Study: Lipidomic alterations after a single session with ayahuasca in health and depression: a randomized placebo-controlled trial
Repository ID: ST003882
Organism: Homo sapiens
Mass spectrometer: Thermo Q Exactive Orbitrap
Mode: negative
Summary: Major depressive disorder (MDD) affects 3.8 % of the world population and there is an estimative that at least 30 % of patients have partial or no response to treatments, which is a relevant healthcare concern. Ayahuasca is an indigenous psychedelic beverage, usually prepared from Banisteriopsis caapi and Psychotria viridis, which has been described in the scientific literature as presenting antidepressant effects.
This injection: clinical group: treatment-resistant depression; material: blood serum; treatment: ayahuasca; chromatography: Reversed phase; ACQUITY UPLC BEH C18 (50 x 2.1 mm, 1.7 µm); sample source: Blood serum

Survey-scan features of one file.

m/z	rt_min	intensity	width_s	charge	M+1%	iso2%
125.043	5.91	9.0e4	32	-	-	-
140.972	5.92	1.3e5	32	-	-	-
624.236	5.96	1.1e5	18	-	-	-
209.004	5.96	1.0e5	33	-	-	-
415.307	5.98	4.7e5	11	1	28	-
190.895	5.98	1.4e5	85	-	-	-
279.918	6.02	2.3e5	4	-	-	-
203.030	6.02	1.7e5	108	-	-	-
147.963	6.02	1.6e5	51	-	-	-
197.963	6.02	1.4e5	90	-	-	-
300.263	6.02	9.5e4	45	-	-	-
469.885	6.05	1.1e5	60	-	-	-
437.200	6.06	1.3e5	9	-	-	-
216.920	6.06	1.2e5	4	-	-	-
125.900	6.06	1.1e5	4	-	-	-
334.897	6.07	1.8e5	112	-	-	-
532.982	6.08	1.3e5	23	-	-	-
224.023	6.08	1.0e5	81	-	-	-
457.998	6.08	9.6e4	42	-	-	-
480.309	6.11	3.6e5	7	1	27	-
146.972	6.11	1.2e5	66	-	-	-
366.886	6.12	2.1e5	115	-	-	-
604.362	6.17	3.1e5	9	1	36	-
285.207	6.18	9.3e4	25	-	-	-
216.989	6.20	1.3e5	36	-	-	-
336.894	6.24	1.0e5	74	-	-	-
301.011	6.24	1.0e5	56	-	-	-
375.203	6.24	9.3e4	7	-	-	-
176.981	6.24	9.0e4	53	-	-	-
572.805	6.26	9.1e4	7	-	-	-
141.011	6.29	2.5e5	30	-	-	-
174.992	6.29	1.6e5	79	-	-	-
146.973	6.29	9.2e4	8	-	-	-
391.908	6.30	4.8e5	115	-	-	-
188.898	6.30	2.1e5	69	-	-	-
301.166	6.30	9.3e4	26	-	-	-
838.561	6.32	1.5e5	9	-	-	-
216.920	6.32	1.2e5	16	-	-	-
223.798	6.32	1.0e5	109	-	-	-
224.993	6.36	1.3e5	17	-	-	-
155.108	6.36	9.5e4	54	-	-	-
401.218	6.36	9.3e4	44	-	-	-
213.016	6.37	1.0e5	15	-	-	-
125.900	6.37	9.6e4	17	-	-	-
636.349	6.38	1.2e5	8	-	-	-
394.981	6.40	1.3e5	69	-	-	-
141.012	6.41	2.3e5	33	-	-	-
161.046	6.41	1.3e5	38	-	-	-
465.273	6.42	1.3e5	14	-	-	-
256.920	6.43	1.2e5	15	-	-	-
130.087	6.43	8.9e4	48	-	-	-
125.900	6.44	1.2e5	6	-	-	-
369.301	6.44	9.3e4	28	-	-	-
344.999	6.46	1.2e5	4	-	-	-
217.090	6.48	1.2e5	28	-	-	-
178.963	6.48	1.1e5	126	-	-	-
141.062	6.51	1.3e5	23	-	-	-
141.011	6.54	2.5e5	23	-	-	-
125.900	6.55	1.1e5	7	-	-	-
329.161	6.59	8.9e4	17	-	-	-
221.067	6.60	2.1e5	3	-	-	-
236.953	6.60	1.2e5	31	-	-	-
253.145	6.60	9.3e4	23	-	-	-
580.362	6.62	2.6e5	11	1	38	-
141.092	6.62	1.1e5	25	-	-	-
303.145	6.62	9.7e4	20	-	-	-
140.973	6.63	1.1e5	10	-	-	-
373.898	6.65	1.8e5	96	-	-	-
125.900	6.66	1.0e5	9	-	-	-
131.071	6.68	1.1e5	52	-	-	-
194.928	6.68	9.2e4	89	-	-	-
311.296	6.70	1.6e5	10	-	-	-
385.971	6.70	1.4e5	53	-	-	-
348.876	6.71	1.6e5	101	-	-	-
465.342	6.74	1.5e5	9	-	-	-
155.108	6.75	9.2e4	48	-	-	-
217.086	6.77	1.3e5	16	-	-	-
146.960	6.77	1.0e5	10	-	-	-
149.009	6.77	1.0e5	17	-	-	-
209.969	6.79	4.0e5	112	-	-	-
121.944	6.79	3.4e5	115	-	-	-
146.972	6.79	1.1e5	7	-	-	-
171.020	6.79	1.1e5	79	-	-	-
513.303	6.79	9.6e4	6	-	-	-
229.045	6.79	9.5e4	54	-	-	-
844.600	6.79	9.4e4	33	-	-	-
276.931	6.80	9.7e4	77	-	-	-
267.233	6.80	9.4e4	43	-	-	-
378.985	6.81	8.9e4	33	-	-	-
141.011	6.83	2.4e5	14	-	-	-
125.900	6.83	1.2e5	37	-	-	-
248.080	6.83	1.1e5	21	-	-	-
216.918	6.85	1.4e5	90	-	-	-
141.012	6.86	2.0e5	7	-	-	-
364.928	6.87	9.4e4	72	-	-	-
393.905	6.89	1.3e5	32	-	-	-
163.040	6.92	9.1e4	39	-	-	-
217.108	6.93	9.3e4	41	-	-	-
597.218	6.94	1.1e5	48	-	-	-
328.959	6.96	2.7e5	37	-	-	-
141.011	6.96	2.7e5	24	-	-	-
465.273	6.96	1.5e5	16	-	-	-
141.061	6.96	1.4e5	27	-	-	-
146.972	6.97	1.2e5	10	-	-	-
241.145	6.97	1.1e5	53	-	-	-
275.026	6.97	1.0e5	11	-	-	-
330.956	6.99	1.2e5	57	-	-	-
569.223	6.99	9.4e4	26	-	-	-
372.866	6.99	9.3e4	45	-	-	-
346.879	7.00	3.1e5	114	-	-	-
394.981	7.00	1.0e5	28	-	-	-
540.331	7.02	4.9e5	9	1	35	-
278.001	7.02	2.8e5	117	-	-	-
480.310	7.02	2.8e5	12	1	35	-
246.994	7.02	9.0e4	31	-	-	-
530.302	7.03	2.6e5	12	-	-	-
216.989	7.03	1.2e5	39	-	-	-
492.247	7.03	9.9e4	23	-	-	-
712.336	7.04	2.1e5	12	1	41	-
548.257	7.04	1.9e5	33	-	-	-
718.352	7.04	1.1e5	9	-	-	-
470.261	7.04	9.7e4	13	-	-	-
297.280	7.05	2.6e5	9	-	-	-
557.458	7.05	1.5e5	12	1	53	-
130.992	7.08	1.7e5	37	-	-	-
403.307	7.09	3.5e5	7	1	27	-
227.093	7.09	9.5e4	16	-	-	-
211.931	7.10	9.0e4	10	-	-	-
213.114	7.11	9.5e4	5	-	-	-
290.906	7.14	9.5e4	27	-	-	-
301.078	7.14	9.2e4	29	-	-	-
279.918	7.16	2.0e5	12	-	-	-
711.290	7.16	1.8e5	8	-	-	-
336.894	7.17	9.3e4	32	-	-	-
257.103	7.21	8.9e4	12	-	-	-
566.346	7.22	1.1e5	11	-	-	-
356.977	7.22	8.9e4	37	-	-	-
662.365	7.25	1.9e5	11	-	-	-
217.086	7.25	1.2e5	16	-	-	-
433.955	7.26	1.1e5	42	-	-	-
365.889	7.29	1.1e5	66	-	-	-
209.004	7.30	9.6e4	12	-	-	-
148.970	7.31	2.6e5	112	-	-	-
572.805	7.31	1.0e5	21	-	-	-
140.972	7.40	1.4e5	37	-	-	-
125.900	7.40	1.0e5	15	-	-	-
425.054	7.42	1.3e5	10	-	-	-
122.033	7.42	1.2e5	5	-	-	-
846.623	7.42	1.2e5	51	-	-	-
217.090	7.42	1.1e5	5	-	-	-
496.313	7.43	3.4e5	10	-	-	-
619.300	7.43	3.0e5	10	1	53	-
423.384	7.43	1.4e5	7	-	-	-
337.236	7.43	1.4e5	12	-	-	-
430.991	7.43	1.3e5	7	-	-	-
452.073	7.43	1.3e5	7	-	-	-
259.155	7.43	1.3e5	10	-	-	-
327.254	7.43	1.1e5	15	-	-	-
369.301	7.43	9.6e4	48	-	-	-
213.077	7.43	9.0e4	5	-	-	-
115.921	7.44	3.8e5	6	-	-	-
417.557	7.44	2.8e5	6	-	-	-
445.267	7.44	1.6e5	5	-	-	-
401.309	7.44	1.4e5	7	-	-	-
515.300	7.44	1.2e5	10	-	-	-
363.042	7.44	1.1e5	7	-	-	-
377.058	7.46	5.1e5	8	1	27	-
417.095	7.46	4.7e5	7	-	-	-
104.332	7.46	3.1e5	7	-	-	-
417.543	7.46	2.7e5	7	-	-	-
400.307	7.46	2.5e5	8	-	-	-
185.028	7.46	1.8e5	5	-	-	-
229.108	7.46	1.8e5	5	-	-	-
202.997	7.46	1.4e5	7	-	-	-
467.286	7.46	1.3e5	32	-	-	-
356.011	7.46	1.3e5	8	-	-	-
479.323	7.46	1.2e5	5	-	-	-
371.171	7.46	1.2e5	8	-	-	-
387.203	7.46	1.2e5	20	-	-	-
483.311	7.46	1.1e5	10	-	-	-
104.583	7.46	1.0e5	4	-	-	-
303.145	7.46	1.0e5	13	-	-	-
245.103	7.46	9.6e4	10	-	-	-
283.192	7.46	9.6e4	8	-	-	-
279.918	7.47	5.2e5	6	-	-	-
538.349	7.47	4.5e5	7	1	28	-
445.257	7.47	3.0e5	7	-	-	-
689.557	7.47	2.5e5	7	-	-	-
613.541	7.47	1.6e5	7	-	-	-
497.315	7.47	1.4e5	9	-	-	-
169.017	7.47	1.3e5	15	-	-	-
217.108	7.47	1.2e5	24	-	-	-
418.554	7.47	1.2e5	4	-	-	-
104.207	7.47	1.1e5	4	-	-	-
231.087	7.47	1.1e5	55	-	-	-
183.033	7.47	9.9e4	13	-	-	-
126.987	7.47	9.9e4	6	-	-	-
159.103	7.47	9.0e4	41	-	-	-
641.572	7.48	3.9e5	6	-	-	-
616.326	7.48	2.7e5	7	-	-	-
141.012	7.48	2.7e5	34	-	-	-
417.089	7.48	2.6e5	6	-	-	-
453.289	7.48	2.1e5	10	-	-	-
202.030	7.48	1.9e5	5	-	-	-
661.525	7.48	1.9e5	6	-	-	-
389.077	7.48	1.5e5	5	-	-	-
412.981	7.48	1.5e5	6	-	-	-
187.134	7.48	1.5e5	21	-	-	-
116.080	7.48	1.4e5	7	-	-	-
217.088	7.48	1.4e5	13	-	-	-
131.061	7.48	9.8e4	24	-	-	-
145.087	7.48	9.7e4	18	-	-	-
197.118	7.48	9.6e4	4	-	-	-
355.011	7.49	5.4e5	9	-	-	-
513.303	7.49	4.4e5	9	1	25	-
510.329	7.49	2.1e5	8	-	-	-
492.247	7.49	1.6e5	11	-	-	-
542.301	7.49	1.5e5	4	-	-	-
287.045	7.49	1.3e5	13	-	-	-
555.302	7.49	1.2e5	7	-	-	-
473.280	7.49	1.1e5	4	-	-	-
331.176	7.49	1.0e5	20	-	-	-
531.284	7.51	2.5e5	10	-	-	-
400.998	7.51	2.1e5	11	-	-	-
669.296	7.51	1.4e5	8	-	-	-
377.004	7.51	1.2e5	9	-	-	-
215.165	7.51	9.1e4	18	-	-	-
280.974	7.52	4.1e5	17	-	-	-
299.150	7.52	1.4e5	14	-	-	-
200.174	7.52	1.3e5	16	-	-	-
259.119	7.52	1.2e5	27	-	-	-
113.061	7.52	1.1e5	27	-	-	-
382.013	7.52	1.0e5	27	-	-	-
271.192	7.52	9.3e4	7	-	-	-
141.062	7.53	1.4e5	14	-	-	-
117.056	7.53	1.2e5	16	-	-	-
289.130	7.53	8.9e4	7	-	-	-
434.932	7.54	1.1e5	16	-	-	-
173.045	7.54	1.1e5	4	-	-	-
371.868	7.55	1.2e5	8	-	-	-
407.283	7.55	1.2e5	6	-	-	-
217.017	7.55	1.1e5	18	-	-	-
512.839	7.55	1.0e5	10	-	-	-
431.229	7.55	9.7e4	13	-	-	-
141.024	7.57	1.1e5	18	-	-	-
418.913	7.57	9.8e4	22	-	-	-
218.963	7.57	8.9e4	13	-	-	-
125.900	7.58	1.2e5	14	-	-	-
241.181	7.59	1.2e5	21	-	-	-
385.971	7.59	1.1e5	25	-	-	-
216.989	7.59	1.0e5	27	-	-	-
279.918	7.60	5.4e5	3	-	-	-
188.898	7.60	1.3e5	24	-	-	-
140.986	7.60	1.0e5	117	-	-	-
216.916	7.60	9.7e4	6	-	-	-
270.899	7.62	1.2e5	82	-	-	-
146.971	7.62	9.6e4	5	-	-	-
140.974	7.62	9.2e4	7	-	-	-
141.011	7.63	2.4e5	11	-	-	-
441.018	7.63	9.2e4	5	-	-	-
348.876	7.64	1.4e5	33	-	-	-
256.920	7.64	1.3e5	21	-	-	-
147.963	7.64	1.3e5	30	-	-	-
129.019	7.64	1.1e5	12	-	-	-
203.030	7.65	1.1e5	13	-	-	-
236.953	7.65	1.0e5	24	-	-	-
197.963	7.67	1.2e5	18	-	-	-
469.885	7.67	9.5e4	21	-	-	-
209.969	7.68	3.2e5	32	-	-	-
148.970	7.69	2.0e5	27	-	-	-
355.978	7.70	3.1e5	28	-	-	-
346.879	7.71	3.2e5	34	-	-	-
465.342	7.71	1.9e5	7	-	-	-
373.898	7.73	1.6e5	28	-	-	-
289.909	7.73	1.2e5	29	-	-	-
140.974	7.74	1.1e5	9	-	-	-
356.977	7.74	9.9e4	10	-	-	-
332.884	7.74	9.9e4	28	-	-	-
334.897	7.76	1.5e5	27	-	-	-
534.821	7.76	1.0e5	5	-	-	-
190.895	7.78	1.0e5	18	-	-	-
141.011	7.79	2.4e5	14	-	-	-
805.440	7.80	1.6e5	6	-	-	-
375.894	7.80	1.3e5	31	-	-	-
390.914	7.80	9.7e4	21	-	-	-
241.145	7.80	9.4e4	20	-	-	-
341.196	7.80	9.2e4	14	-	-	-
391.908	7.81	3.9e5	26	-	-	-
641.388	7.81	2.9e5	7	1	54	-
375.166	7.81	9.2e4	20	-	-	-
366.886	7.83	2.1e5	24	-	-	-
352.949	7.83	1.0e5	22	-	-	-
224.023	7.83	1.0e5	37	-	-	-
279.918	7.84	3.3e5	5	-	-	-
312.899	7.84	1.7e5	41	-	-	-
295.920	7.85	1.5e5	29	-	-	-
301.078	7.85	1.3e5	34	-	-	-
130.992	7.85	1.2e5	36	-	-	-
580.363	7.86	2.2e5	16	-	-	-
572.806	7.86	9.9e4	13	-	-	-
298.247	7.86	9.0e4	17	-	-	-
298.157	7.88	1.0e5	22	-	-	-
122.033	7.89	9.1e4	26	-	-	-
141.025	7.90	9.8e4	16	-	-	-
430.836	7.91	1.1e5	26	-	-	-
687.542	7.91	9.3e4	7	-	-	-
392.906	7.93	2.1e5	47	-	-	-
512.838	7.93	1.1e5	11	-	-	-
625.237	7.93	1.1e5	13	-	-	-
856.566	7.93	9.1e4	8	-	-	-
568.227	7.94	1.0e5	10	-	-	-
597.256	7.95	1.2e5	16	-	-	-
789.444	7.96	1.4e5	4	-	-	-
279.918	7.98	5.7e5	3	-	-	-
157.051	7.98	1.4e5	16	-	-	-
271.228	7.98	1.4e5	24	-	-	-
248.080	7.98	1.2e5	22	-	-	-
200.945	7.98	9.6e4	5	-	-	-
141.011	7.99	2.5e5	15	-	-	-
747.566	7.99	1.5e5	19	-	-	-
548.258	8.00	2.9e5	56	-	-	-
330.893	8.01	1.4e5	28	-	-	-
213.016	8.01	1.1e5	8	-	-	-
186.114	8.01	1.0e5	42	-	-	-
183.033	8.01	1.0e5	16	-	-	-
113.061	8.01	1.0e5	22	-	-	-
387.203	8.01	9.9e4	24	-	-	-
125.043	8.01	9.0e4	17	-	-	-
359.208	8.04	1.0e5	6	-	-	-
465.581	8.05	1.6e5	8	-	-	-
446.261	8.05	1.5e5	6	-	-	-
415.233	8.05	1.4e5	14	-	-	-
330.956	8.05	1.2e5	38	-	-	-
157.006	8.05	1.2e5	30	-	-	-
188.035	8.05	1.2e5	27	-	-	-
283.192	8.05	1.1e5	27	-	-	-
141.062	8.05	1.1e5	7	-	-	-
225.113	8.05	9.9e4	8	-	-	-
331.177	8.05	9.7e4	9	-	-	-
452.073	8.06	1.5e5	17	-	-	-
568.362	8.06	1.4e5	4	-	-	-
557.458	8.06	1.3e5	14	-	-	-
473.283	8.06	1.2e5	5	-	-	-
298.247	8.07	1.3e5	10	-	-	-
375.895	8.07	1.2e5	11	-	-	-
471.262	8.07	9.2e4	8	-	-	-
223.028	8.07	9.0e4	8	-	-	-
569.223	8.09	1.4e5	18	-	-	-
431.228	8.09	1.3e5	13	-	-	-
300.263	8.09	1.2e5	20	-	-	-
563.281	8.09	1.2e5	10	-	-	-
246.994	8.09	1.1e5	16	-	-	-
327.254	8.10	1.7e5	4	-	-	-
517.280	8.10	1.5e5	7	-	-	-
463.293	8.10	1.3e5	13	-	-	-
249.150	8.10	9.7e4	16	-	-	-
401.219	8.11	1.3e5	24	-	-	-
174.992	8.11	1.1e5	7	-	-	-
285.207	8.11	1.1e5	23	-	-	-
789.613	8.12	2.9e5	26	1	50	-
685.600	8.12	1.6e5	11	-	-	-
425.054	8.12	1.4e5	16	-	-	-
227.129	8.12	1.2e5	61	-	-	-
216.004	8.12	1.2e5	28	-	-	-
659.550	8.14	3.6e5	45	-	-	-
468.255	8.14	2.5e5	15	-	-	-
140.972	8.14	1.5e5	16	-	-	-
155.108	8.14	1.3e5	24	-	-	-
551.344	8.14	9.8e4	7	-	-	-
816.576	8.15	3.9e5	51	-	-	-
414.887	8.15	3.1e5	24	-	-	-
465.039	8.15	2.9e5	11	-	-	-
243.160	8.15	1.5e5	13	-	-	-
377.004	8.15	1.5e5	8	-	-	-
565.268	8.15	1.4e5	12	-	-	-
440.251	8.15	1.3e5	21	-	-	-
345.229	8.15	9.0e4	6	-	-	-
329.161	8.16	1.7e5	23	-	-	-
211.134	8.16	1.6e5	33	-	-	-
112.002	8.16	1.5e5	5	-	-	-
461.240	8.16	1.3e5	13	-	-	-
387.203	8.16	1.3e5	14	-	-	-
598.220	8.16	1.2e5	14	-	-	-
255.124	8.16	1.1e5	9	-	-	-
203.991	8.16	1.1e5	5	-	-	-
361.187	8.16	1.1e5	9	-	-	-
255.949	8.16	1.1e5	4	-	-	-
466.576	8.16	1.0e5	7	-	-	-
423.260	8.16	9.8e4	7	-	-	-
389.077	8.17	2.0e5	27	-	-	-
180.067	8.17	1.6e5	24	-	-	-
343.176	8.17	1.4e5	12	-	-	-
116.080	8.17	1.3e5	6	-	-	-
382.012	8.17	1.3e5	7	-	-	-
468.551	8.17	1.2e5	4	-	-	-
257.103	8.17	1.1e5	30	-	-	-
285.135	8.17	1.0e5	7	-	-	-
844.598	8.18	1.9e5	23	-	-	-
401.182	8.18	1.1e5	6	-	-	-
241.181	8.18	1.0e5	7	-	-	-
